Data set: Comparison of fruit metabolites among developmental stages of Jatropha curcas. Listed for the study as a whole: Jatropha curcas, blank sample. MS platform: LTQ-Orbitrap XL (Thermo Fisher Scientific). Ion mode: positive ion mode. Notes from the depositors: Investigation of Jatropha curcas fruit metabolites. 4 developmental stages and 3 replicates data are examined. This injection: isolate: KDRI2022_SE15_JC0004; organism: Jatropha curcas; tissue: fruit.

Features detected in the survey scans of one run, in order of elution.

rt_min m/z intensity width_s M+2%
10.35 251.160 5.2e4 14 -
10.41 1147.758 1.8e5 134 -
10.41 235.185 7.9e4 96 -
10.41 132.102 5.3e4 18 -
10.45 1118.723 1.2e5 488 -
10.45 625.276 9.9e4 617 -
10.45 1139.652 9.3e4 141 -
10.45 607.265 6.5e4 149 -
10.48 259.092 5.3e4 10 -
10.48 264.048 4.8e4 14 -
10.48 141.091 4.6e4 57 -
10.54 308.081 5.6e4 14 -
10.54 613.159 4.3e4 14 -
10.58 541.615 4.9e4 36 -
10.58 563.330 4.8e4 118 -
10.61 154.050 5.8e4 14 -
10.61 548.932 4.3e4 8 -
10.64 136.062 5.8e4 24 -
10.64 234.061 5.5e4 14 -
10.67 127.039 2.9e5 18 -
10.67 208.191 7.1e4 143 -
10.67 102.090 5.9e4 18 -
10.67 155.107 5.1e4 72 -
10.67 196.046 4.5e4 28 -
10.71 120.024 6.9e4 111 -
10.71 235.175 6.8e4 59 -
10.71 267.268 6.5e4 1151 -
10.74 281.247 6.0e4 435 -
10.77 195.088 1.8e5 608 -
10.77 328.321 1.3e5 149 -
10.77 134.063 7.7e4 152 -
10.81 127.039 2.9e5 18 -
10.81 394.171 1.2e5 10 -
10.81 563.933 6.7e4 65 -
10.81 444.171 5.0e4 18 -
10.81 171.040 4.7e4 10 -
10.84 283.263 2.9e5 672 -
10.84 182.985 9.4e4 162 -
10.84 300.290 5.1e4 153 -
10.84 437.345 5.0e4 134 -
